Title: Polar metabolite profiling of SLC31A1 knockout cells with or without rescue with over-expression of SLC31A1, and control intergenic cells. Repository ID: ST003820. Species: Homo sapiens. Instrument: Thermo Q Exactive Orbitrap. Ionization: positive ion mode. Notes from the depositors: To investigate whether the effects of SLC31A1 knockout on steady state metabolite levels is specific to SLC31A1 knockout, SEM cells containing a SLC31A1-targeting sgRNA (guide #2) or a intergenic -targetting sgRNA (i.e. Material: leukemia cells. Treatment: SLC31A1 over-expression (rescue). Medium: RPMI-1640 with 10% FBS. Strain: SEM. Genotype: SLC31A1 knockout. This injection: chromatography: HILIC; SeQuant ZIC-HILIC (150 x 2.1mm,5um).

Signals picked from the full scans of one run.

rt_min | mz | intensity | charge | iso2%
0.09 | 119.081 | 1.7e6 | - | -
0.16 | 233.915 | 9.8e5 | - | -
0.16 | 235.913 | 8.5e5 | - | -
0.16 | 237.911 | 1.8e5 | - | -
0.24 | 103.955 | 3.8e5 | - | -
0.51 | 117.066 | 9.6e5 | - | -
0.51 | 271.130 | 4.0e5 | - | -
0.51 | 238.130 | 3.4e5 | - | -
0.51 | 199.119 | 2.9e5 | - | -
0.51 | 219.099 | 2.6e5 | - | -
0.51 | 274.141 | 2.4e5 | - | -
0.51 | 237.135 | 2.1e5 | - | -
0.51 | 111.075 | 1.9e5 | - | -
0.51 | 300.157 | 1.8e5 | - | -
0.51 | 252.145 | 1.8e5 | - | -
0.51 | 229.108 | 1.7e5 | - | -
0.51 | 283.130 | 1.6e5 | - | -
0.51 | 287.161 | 1.6e5 | - | -
0.51 | 265.141 | 1.6e5 | - | -
0.54 | 152.093 | 3.5e5 | - | -
0.59 | 119.081 | 1.3e6 | - | -
0.84 | 169.145 | 2.0e5 | - | -
0.91 | 153.113 | 1.6e6 | 1 | -
0.91 | 128.118 | 1.5e6 | - | -
0.91 | 155.129 | 2.8e5 | - | -
0.91 | 188.024 | 2.4e5 | - | -
0.91 | 284.070 | 2.3e5 | - | -
0.99 | 119.081 | 1.2e6 | - | -
0.99 | 76.039 | 1.7e5 | - | -
1.17 | 155.093 | 2.2e6 | - | -
1.17 | 175.098 | 2.2e6 | 1 | -
1.17 | 181.108 | 2.2e6 | - | -
1.17 | 202.109 | 2.2e6 | 1 | -
1.17 | 170.092 | 1.9e6 | - | -
1.17 | 125.071 | 1.9e6 | - | -
1.17 | 220.119 | 1.9e6 | - | -
1.17 | 169.108 | 1.8e6 | - | -
1.17 | 123.066 | 1.8e6 | - | -
1.17 | 167.093 | 1.8e6 | - | -
1.17 | 178.109 | 1.7e6 | - | -
1.17 | 164.093 | 1.7e6 | - | -
1.17 | 168.113 | 1.5e6 | - | -
1.17 | 208.119 | 1.4e6 | - | -
1.17 | 177.113 | 1.4e6 | - | -
1.17 | 205.108 | 1.4e6 | - | -
1.17 | 194.104 | 1.4e6 | - | -
1.17 | 206.104 | 1.4e6 | - | -
1.17 | 165.077 | 1.3e6 | - | -
1.17 | 232.119 | 1.3e6 | - | -
1.17 | 145.097 | 1.3e6 | - | -
1.17 | 191.093 | 1.2e6 | - | -
1.17 | 176.093 | 1.2e6 | - | -
1.17 | 156.077 | 1.2e6 | - | -
1.17 | 188.093 | 1.2e6 | 1 | -
1.17 | 189.113 | 1.1e6 | - | -
1.17 | 164.082 | 1.1e6 | - | -
1.17 | 217.120 | 1.0e6 | - | -
1.17 | 144.113 | 1.0e6 | - | -
1.17 | 204.124 | 1.0e6 | - | -
1.17 | 192.124 | 9.9e5 | - | -
1.17 | 197.103 | 9.8e5 | - | -
1.17 | 209.103 | 9.8e5 | - | -
1.17 | 218.104 | 9.8e5 | - | -
1.17 | 184.108 | 9.2e5 | - | -
1.17 | 178.097 | 9.1e5 | - | -
1.17 | 216.124 | 9.1e5 | - | -
1.17 | 116.082 | 8.9e5 | - | -
1.17 | 234.135 | 8.6e5 | - | -
1.17 | 259.130 | 8.5e5 | - | -
1.17 | 187.098 | 8.5e5 | - | -
1.17 | 183.124 | 8.4e5 | - | -
1.17 | 182.092 | 8.3e5 | - | -
1.17 | 131.081 | 8.1e5 | - | -
1.17 | 195.088 | 7.7e5 | - | -
1.17 | 211.119 | 7.6e5 | - | -
1.17 | 195.124 | 7.5e5 | - | -
1.17 | 153.077 | 7.5e5 | - | -
1.17 | 229.120 | 7.2e5 | - | -
1.17 | 246.135 | 7.0e5 | - | -
1.17 | 214.109 | 7.0e5 | - | -
1.17 | 223.119 | 6.7e5 | - | -
1.17 | 247.130 | 6.6e5 | - | -
1.17 | 236.114 | 6.5e5 | - | -
1.17 | 113.082 | 6.4e5 | - | -
1.17 | 245.115 | 6.4e5 | - | -
1.17 | 173.082 | 6.3e5 | - | -
1.17 | 180.113 | 6.2e5 | - | -
1.17 | 243.135 | 6.0e5 | - | -
1.17 | 142.061 | 5.9e5 | - | -
1.17 | 222.135 | 5.9e5 | - | -
1.17 | 217.108 | 5.9e5 | - | -
1.17 | 244.119 | 5.8e5 | - | -
1.17 | 177.077 | 5.8e5 | - | -
1.17 | 183.088 | 5.7e5 | - | -
1.17 | 250.130 | 5.6e5 | - | -
1.17 | 219.124 | 5.6e5 | - | -
1.17 | 156.113 | 5.5e5 | - | -
1.17 | 231.135 | 5.4e5 | - | -
1.17 | 273.146 | 5.4e5 | - | -
1.17 | 211.180 | 5.3e5 | - | -
1.17 | 167.129 | 5.2e5 | - | -
1.17 | 221.103 | 5.2e5 | - | -
1.17 | 204.088 | 5.2e5 | - | -
1.17 | 196.108 | 5.2e5 | - | -
1.17 | 114.103 | 5.2e5 | - | -
1.17 | 241.119 | 5.1e5 | - | -
1.17 | 192.088 | 5.0e5 | - | -
1.17 | 228.124 | 5.0e5 | - | -
1.17 | 233.115 | 5.0e5 | - | -
1.17 | 230.104 | 4.9e5 | - | -
1.17 | 180.088 | 4.9e5 | - | -
1.17 | 235.130 | 4.8e5 | - | -
1.17 | 101.107 | 4.8e5 | - | -
1.17 | 172.108 | 4.8e5 | - | -
1.17 | 255.135 | 4.6e5 | - | -
1.17 | 261.146 | 4.6e5 | - | -
1.17 | 262.130 | 4.6e5 | - | -
1.17 | 203.093 | 4.6e5 | - | -
1.17 | 248.114 | 4.5e5 | - | -
1.17 | 203.104 | 4.5e5 | - | -
1.17 | 258.135 | 4.5e5 | - | -
1.17 | 182.104 | 4.5e5 | - | -
1.17 | 224.114 | 4.5e5 | - | -
1.17 | 201.113 | 4.4e5 | - | -
1.17 | 124.051 | 4.4e5 | - | -
1.17 | 221.114 | 4.4e5 | - | -
1.17 | 191.129 | 4.3e5 | - | -
1.17 | 99.066 | 4.3e5 | - | -
1.17 | 271.130 | 4.3e5 | - | -
1.17 | 152.118 | 4.2e5 | - | -
1.17 | 155.081 | 4.2e5 | - | -
1.17 | 235.119 | 4.2e5 | - | -
1.17 | 286.141 | 4.1e5 | - | -
1.17 | 222.098 | 4.1e5 | - | -
1.17 | 179.129 | 4.0e5 | - | -
1.17 | 219.099 | 4.0e5 | - | -
1.17 | 206.140 | 4.0e5 | - | -
1.17 | 285.146 | 4.0e5 | - | -
1.17 | 209.140 | 3.9e5 | - | -
1.17 | 256.130 | 3.9e5 | - | -
1.17 | 277.141 | 3.8e5 | - | -
1.17 | 219.135 | 3.8e5 | - | -
1.17 | 257.114 | 3.8e5 | - | -
1.17 | 248.151 | 3.8e5 | - | -
1.17 | 205.119 | 3.7e5 | - | -
1.17 | 190.098 | 3.7e5 | - | -
1.17 | 194.092 | 3.7e5 | - | -
1.17 | 200.093 | 3.7e5 | - | -
1.17 | 192.113 | 3.7e5 | - | -
1.17 | 249.146 | 3.6e5 | - | -
1.17 | 225.134 | 3.4e5 | - | -
1.17 | 198.124 | 3.4e5 | - | -
1.17 | 300.157 | 3.4e5 | - | -
1.17 | 182.129 | 3.4e5 | - | -
1.17 | 212.114 | 3.4e5 | - | -
1.17 | 180.077 | 3.4e5 | - | -
1.17 | 180.124 | 3.3e5 | - | -
1.17 | 208.108 | 3.3e5 | - | -
1.17 | 210.135 | 3.3e5 | - | -
1.17 | 287.161 | 3.3e5 | - | -
1.17 | 298.141 | 3.3e5 | - | -
1.17 | 185.103 | 3.2e5 | - | -
1.17 | 221.140 | 3.2e5 | - | -
1.17 | 164.118 | 3.1e5 | - | -
1.17 | 245.150 | 3.0e5 | - | -
1.17 | 264.145 | 2.9e5 | - | -
1.17 | 288.157 | 2.9e5 | - | -
1.17 | 115.123 | 2.9e5 | - | -
1.17 | 274.141 | 2.9e5 | - | -
1.17 | 191.104 | 2.8e5 | - | -
1.17 | 252.146 | 2.8e5 | - | -
1.17 | 275.125 | 2.8e5 | - | -
1.17 | 289.141 | 2.8e5 | - | -
1.17 | 260.151 | 2.8e5 | - | -
1.17 | 194.140 | 2.7e5 | - | -
1.17 | 226.109 | 2.7e5 | - | -
1.17 | 249.135 | 2.7e5 | - | -
1.17 | 244.131 | 2.6e5 | - | -
1.17 | 256.119 | 2.6e5 | - | -
1.17 | 226.130 | 2.6e5 | - | -
1.17 | 198.099 | 2.6e5 | - | -
1.17 | 199.217 | 2.5e5 | - | -
1.17 | 258.146 | 2.5e5 | - | -
1.17 | 312.157 | 2.5e5 | - | -
1.17 | 160.087 | 2.5e5 | - | -
1.17 | 234.099 | 2.4e5 | - | -
1.17 | 240.124 | 2.4e5 | - | -
1.17 | 272.125 | 2.4e5 | - | -
1.17 | 283.130 | 2.3e5 | - | -
1.17 | 301.141 | 2.3e5 | - | -
1.17 | 275.161 | 2.3e5 | - | -
1.17 | 253.120 | 2.2e5 | - | -
1.17 | 247.119 | 2.2e5 | - | -
1.17 | 274.130 | 2.2e5 | - | -
1.17 | 276.145 | 2.2e5 | - | -
1.17 | 260.114 | 2.1e5 | - | -
1.17 | 231.099 | 2.1e5 | - | -
1.17 | 210.124 | 2.1e5 | - | -
1.17 | 197.140 | 2.0e5 | - | -
1.17 | 229.108 | 2.0e5 | - | -
